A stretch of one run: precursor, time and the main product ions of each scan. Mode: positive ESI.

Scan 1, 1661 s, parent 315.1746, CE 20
m/z|rel. int.
164.9808|100
43.0535|96
98.9853|91
253.9581|67
255.9391|67
245.9572|56
196.9895|54
213.8651|22
40.9111|17
50.9549|17
96.1135|17
230.9767|17
249.8898|17
259.0053|17
267.2451|17
277.0823|17
291.7498|17

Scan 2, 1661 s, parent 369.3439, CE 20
m/z|rel. int.
61.0381|100
95.0838|92
193.1917|83
81.0676|68
303.8952|62
168.9804|52
224.9160|52
227.1273|48
80.9468|45
161.1283|42
47.0003|13
61.0481|13
89.0019|13
104.9362|13
195.9590|13
221.0858|13
246.9864|13
357.1726|13

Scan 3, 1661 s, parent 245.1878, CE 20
m/z|rel. int.
57.0673|100
43.0544|71
56.9631|16
235.2578|16

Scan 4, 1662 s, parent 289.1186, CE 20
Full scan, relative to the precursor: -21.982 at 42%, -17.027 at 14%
m/z|rel. int.
140.9082|100
289.1226|83
65.0106|22
119.0336|22
140.1095|22
161.9448|22
237.9849|22
254.0612|22
255.0995|22

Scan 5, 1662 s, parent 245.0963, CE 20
m/z|rel. int.
58.0645|100
182.9616|82
107.9650|77
71.0848|71
115.0526|58
57.0729|31
53.1410|15
60.5419|15
60.6141|15
61.1586|15
65.9569|15
68.9619|15
99.1136|15
116.1430|15
116.4685|15
127.0612|15
156.4892|15
174.5748|15
225.8034|15
233.7367|15

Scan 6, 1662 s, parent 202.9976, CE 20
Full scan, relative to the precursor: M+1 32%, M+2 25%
m/z|rel. int.
51.9266|100
105.0489|100
135.0802|100
147.0128|100
158.1787|100
194.1108|100
200.9852|100

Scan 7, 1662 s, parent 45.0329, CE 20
m/z|rel. int.
44.4267|100

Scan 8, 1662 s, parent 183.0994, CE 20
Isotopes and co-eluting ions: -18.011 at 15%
m/z|rel. int.
138.9104|100
55.0821|25
134.1793|25
172.2030|25

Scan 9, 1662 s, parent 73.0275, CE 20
m/z|rel. int.
56.1405|100
61.9256|100
67.4252|100

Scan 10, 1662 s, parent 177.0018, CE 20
m/z|rel. int.
55.9343|100
131.2281|29
40.4290|26
44.4603|26
54.4377|26
82.2734|26
99.2482|26
111.0939|26
115.4259|26
116.5533|26
122.2236|26

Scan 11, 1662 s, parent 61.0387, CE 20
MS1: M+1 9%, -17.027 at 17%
m/z|rel. int.
59.4305|100

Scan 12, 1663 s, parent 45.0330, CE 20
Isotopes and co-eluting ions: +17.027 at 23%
m/z|rel. int.
43.6944|100

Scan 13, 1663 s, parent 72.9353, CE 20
m/z|rel. int.
399.4250|100
85.4673|90
103.7513|90
107.9327|90
112.3548|90
117.9386|90
135.3873|90
146.2857|90
165.4720|90
187.9244|90
198.2672|90
245.5139|90
248.5747|90
296.7212|90
303.2052|90
351.4421|90
357.7966|90
388.6273|90
395.1051|90
400.5661|90
440.6671|90
451.9230|90
452.5313|90
456.9622|90
499.1451|90
679.6037|90
701.1102|90
715.3734|90

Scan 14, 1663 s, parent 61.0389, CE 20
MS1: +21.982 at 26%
m/z|rel. int.
43.9828|100
42.0723|25
56.1970|25

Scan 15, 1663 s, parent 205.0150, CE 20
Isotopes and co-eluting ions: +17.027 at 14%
m/z|rel. int.
98.9883|100
105.9575|48
56.9419|47
56.9640|40
81.1071|12
138.9584|12
189.1675|12

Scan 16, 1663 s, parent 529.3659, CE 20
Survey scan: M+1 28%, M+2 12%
m/z|rel. int.
436.9474|100
403.2293|93
292.2285|82
250.9232|71
136.0666|32
213.8775|32
274.7639|32
339.0803|32
364.9554|32
382.1479|32
518.8455|32

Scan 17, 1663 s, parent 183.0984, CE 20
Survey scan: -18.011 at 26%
m/z|rel. int.
148.9554|100
63.7997|25
73.2987|25
93.3387|25
148.0551|25
173.7699|25
174.3215|25
179.4216|25

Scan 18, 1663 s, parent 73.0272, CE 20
m/z|rel. int.
55.9338|100
42.3726|27
46.7592|27
54.5108|27
57.3790|27
63.6492|27
71.3605|27

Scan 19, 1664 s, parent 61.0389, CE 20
m/z|rel. int.
43.9836|100
48.6809|14
51.7569|14

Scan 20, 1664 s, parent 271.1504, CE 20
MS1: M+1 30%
m/z|rel. int.
109.9242|100
57.0688|66
233.8829|64
121.0625|60
254.2463|60
133.9100|50
41.0431|40
150.9105|36
149.9036|34
151.0497|24
61.0174|18
166.8985|18

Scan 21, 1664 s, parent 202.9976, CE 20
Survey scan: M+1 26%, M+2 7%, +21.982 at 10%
m/z|rel. int.
116.9866|100
139.9402|20
152.0210|20
174.0062|20
175.8480|20
193.0087|20

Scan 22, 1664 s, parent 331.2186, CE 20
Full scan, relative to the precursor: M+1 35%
m/z|rel. int.
331.2196|100
303.8295|26
57.0686|26
209.9602|25
160.9067|22
132.9025|22
187.9828|22
251.9366|20
150.9130|20
168.9225|20
174.0293|20
151.9107|18
166.9310|18
130.9759|17
180.9854|14
199.1667|5
276.2091|5

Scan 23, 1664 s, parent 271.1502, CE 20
m/z|rel. int.
187.9544|100
55.9343|78
194.9897|70
192.9589|61
120.9494|55
130.9756|55
45.0324|53
254.2419|48
107.9291|45
98.9790|14
129.1729|14
134.9633|14
171.1938|14
247.7972|14

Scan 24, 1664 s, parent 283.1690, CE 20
m/z|rel. int.
45.0326|100
247.2404|51
45.0395|45
44.0117|41
41.0384|22
124.3457|11
48.3219|10
48.5056|10
60.7120|10
61.3333|10
82.2976|10
86.9617|10
91.9770|10
107.0429|10
125.0161|10
139.4776|10
178.4629|10
236.8999|10
246.5691|10
262.4823|10

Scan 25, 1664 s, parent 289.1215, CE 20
m/z|rel. int.
166.9265|100
78.9953|92
278.9552|83
289.1197|60
189.0983|25
257.2402|22
271.1700|22
283.9263|22

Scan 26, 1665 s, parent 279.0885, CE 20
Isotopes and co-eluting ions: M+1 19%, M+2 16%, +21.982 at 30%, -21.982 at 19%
m/z|rel. int.
56.9417|100
141.9670|52
158.9749|52
163.0307|52
43.0166|51
190.9309|50
115.0446|48
100.9437|44
116.9698|39
160.9661|39
178.9961|39
154.9611|35
102.9495|34
81.0690|33
201.0455|33
176.9819|25
114.9827|23
160.9865|23
114.9208|19
146.9306|16
118.9401|12
68.9893|9
113.9313|9
144.8710|9
144.9467|9
165.8766|9
201.8083|9
208.8733|9

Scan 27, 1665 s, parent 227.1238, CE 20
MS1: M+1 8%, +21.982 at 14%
m/z|rel. int.
224.2473|100
51.5626|90
53.7822|90
78.6475|90
82.6202|90
87.9774|90
115.7673|90
115.9060|90
150.4303|90

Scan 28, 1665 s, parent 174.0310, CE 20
m/z|rel. int.
53.9385|100
42.8013|43
76.3411|43
160.7988|43

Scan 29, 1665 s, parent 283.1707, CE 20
m/z|rel. int.
45.0333|100
57.0681|70
41.0448|33
121.1003|30
41.0381|29
116.1193|6
43.4785|6
51.0672|6
53.5703|6
73.0285|6
81.8804|6
99.9981|6
101.0981|6
143.7834|6
147.6786|6
185.0291|6
202.6957|6
204.8001|6
214.0063|6
223.3304|6
242.4232|6

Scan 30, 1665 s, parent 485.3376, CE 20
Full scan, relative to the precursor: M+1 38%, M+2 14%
m/z|rel. int.
45.0325|100
87.0376|44
133.0818|43
360.2029|25
149.0940|24
366.9766|20
307.2413|19
271.1543|19
291.2291|10
82.0127|5
162.9103|5
166.8538|5
179.0744|5
228.1619|5
238.9169|5
261.0125|5
293.6859|5
295.7203|5
297.2412|5
310.9998|5
348.6690|5
349.0448|5
394.7053|5
436.4475|5
438.2290|5
467.2875|5

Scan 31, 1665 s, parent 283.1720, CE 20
m/z|rel. int.
45.0330|100
43.0535|41
215.8610|30
64.4214|8
78.7689|8
86.3998|8
128.5769|8
150.2010|8
160.2094|8
166.9797|8
178.3454|8
188.2693|8
200.6823|8
206.0616|8
266.4594|8
267.9547|8
280.4412|8

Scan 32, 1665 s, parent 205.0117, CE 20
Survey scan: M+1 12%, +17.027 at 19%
m/z|rel. int.
55.9331|100
96.0024|87
132.9034|21
148.0245|16
66.0284|15
107.8967|15
117.9557|15
162.0388|15

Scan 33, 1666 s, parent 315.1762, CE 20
m/z|rel. int.
212.9459|100
207.9335|89
177.9114|57
228.9566|28
150.1817|20
232.1175|20
298.7552|20

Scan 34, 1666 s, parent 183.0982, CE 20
m/z|rel. int.
45.0330|100
60.9376|66
41.9399|20
48.7171|20
51.3393|20
74.4985|20
79.5562|20
81.2856|20
94.6400|20
122.1680|20
134.4015|20
153.2365|20
165.6176|20
168.6084|20

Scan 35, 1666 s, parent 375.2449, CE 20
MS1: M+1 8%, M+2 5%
m/z|rel. int.
375.2442|100
222.8566|23
315.2276|22
339.8939|20
177.8880|12
249.1048|12
217.9422|10
59.9174|5
67.0373|5
105.9659|5
240.2135|5
268.1143|5
301.0415|5
333.9195|5
334.3562|5

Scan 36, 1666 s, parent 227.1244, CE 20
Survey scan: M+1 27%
m/z|rel. int.
53.0400|100
56.9641|92
131.0732|83
43.9816|15
66.8997|15
74.0839|15
114.9873|15
158.8238|15
198.9228|15
217.8169|15
225.1851|15

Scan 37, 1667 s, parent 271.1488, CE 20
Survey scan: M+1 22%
m/z|rel. int.
45.0329|100
55.9324|29
170.9710|24
132.8990|23
68.0980|7

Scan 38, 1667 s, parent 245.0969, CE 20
m/z|rel. int.
76.0720|100
117.0575|89
106.9176|65
41.0377|54
135.0785|48
66.0692|13
205.8856|13
214.7934|13
245.0979|13

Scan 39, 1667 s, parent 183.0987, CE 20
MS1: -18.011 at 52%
m/z|rel. int.
57.9160|100
64.0913|100
103.9083|100
115.1020|100
140.8584|100
141.0972|100
162.0228|100

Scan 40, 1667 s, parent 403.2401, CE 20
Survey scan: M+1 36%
m/z|rel. int.
403.2394|100
116.9726|53
69.8839|12
77.0817|12
100.9970|12
132.0323|12
195.7962|12
227.8296|12
247.8418|12
257.8734|12
267.9959|12
287.9074|12
320.7035|12
381.2574|12

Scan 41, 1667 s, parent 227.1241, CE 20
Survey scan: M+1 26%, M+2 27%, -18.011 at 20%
m/z|rel. int.
45.0372|100
130.9993|72
60.0403|17
63.0612|17
93.9562|17
158.8555|17
188.2391|17

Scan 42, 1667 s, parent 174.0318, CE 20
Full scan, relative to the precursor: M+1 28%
m/z|rel. int.
60.9008|100
70.9389|100
135.1752|100
162.1889|100

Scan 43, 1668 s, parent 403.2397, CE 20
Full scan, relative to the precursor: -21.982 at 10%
m/z|rel. int.
403.2381|100
248.8970|63
127.9808|61
383.9471|44
359.9529|32
62.0939|13
78.9894|13
149.9353|13
218.8155|13
319.7866|13
350.2380|13
350.7618|13
359.1953|13
390.1471|13

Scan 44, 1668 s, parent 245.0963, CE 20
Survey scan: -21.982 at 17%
m/z|rel. int.
71.0821|100
43.0165|86
209.9354|84
40.9606|42
54.0488|14
57.0106|14
67.9450|14
106.0047|14
166.0062|14
196.9415|14
225.0530|14

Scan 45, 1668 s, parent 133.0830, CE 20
m/z|rel. int.
43.0392|100
53.3658|100
73.9704|100
80.2601|100
85.2350|100
96.0519|100
109.6540|100
127.3749|100

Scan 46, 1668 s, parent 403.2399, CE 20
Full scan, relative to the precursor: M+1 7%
m/z|rel. int.
230.9453|100
205.8813|78
232.2743|32
305.2091|27
41.9725|24
48.9323|24
91.8716|24
132.9749|24
194.0189|24
234.2800|24
235.7981|24
401.2521|24

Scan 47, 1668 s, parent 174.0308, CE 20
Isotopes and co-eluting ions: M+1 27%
m/z|rel. int.
57.0696|100
50.0502|17
106.9551|17
128.1566|17

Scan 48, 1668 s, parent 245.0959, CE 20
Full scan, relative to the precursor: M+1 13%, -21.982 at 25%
m/z|rel. int.
43.0537|100
245.0955|94
45.0250|31
60.0330|18
104.9748|18
169.9007|18

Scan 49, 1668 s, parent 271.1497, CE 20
m/z|rel. int.
254.2441|100
167.9294|65
103.0721|62
106.9165|43
56.9652|40
121.0620|40
58.0638|19
89.0568|14
80.9713|11
86.1195|11
102.9875|11
121.9180|11
173.9357|11
259.8863|11

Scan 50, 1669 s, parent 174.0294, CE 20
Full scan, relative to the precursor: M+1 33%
m/z|rel. int.
55.9346|100
103.0225|74
121.9562|21
131.1669|21

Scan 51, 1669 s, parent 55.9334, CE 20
m/z|rel. int.
55.9347|100
41.2103|20
47.1059|20

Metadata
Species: Homo sapiens
Acquired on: Bruker TIMS tof MS
Preparation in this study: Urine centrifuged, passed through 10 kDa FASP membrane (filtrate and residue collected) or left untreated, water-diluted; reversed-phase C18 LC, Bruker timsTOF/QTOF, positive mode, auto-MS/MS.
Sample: extract: FASP filtrate; material: urine; sample source: Urine; chromatography: Reversed phase; Bruker Intensity Solo 1.8 C18-2 (2.1 × 100 mm 1.8 μm 90 Å); factor: Metabolite peak Area
Dataset: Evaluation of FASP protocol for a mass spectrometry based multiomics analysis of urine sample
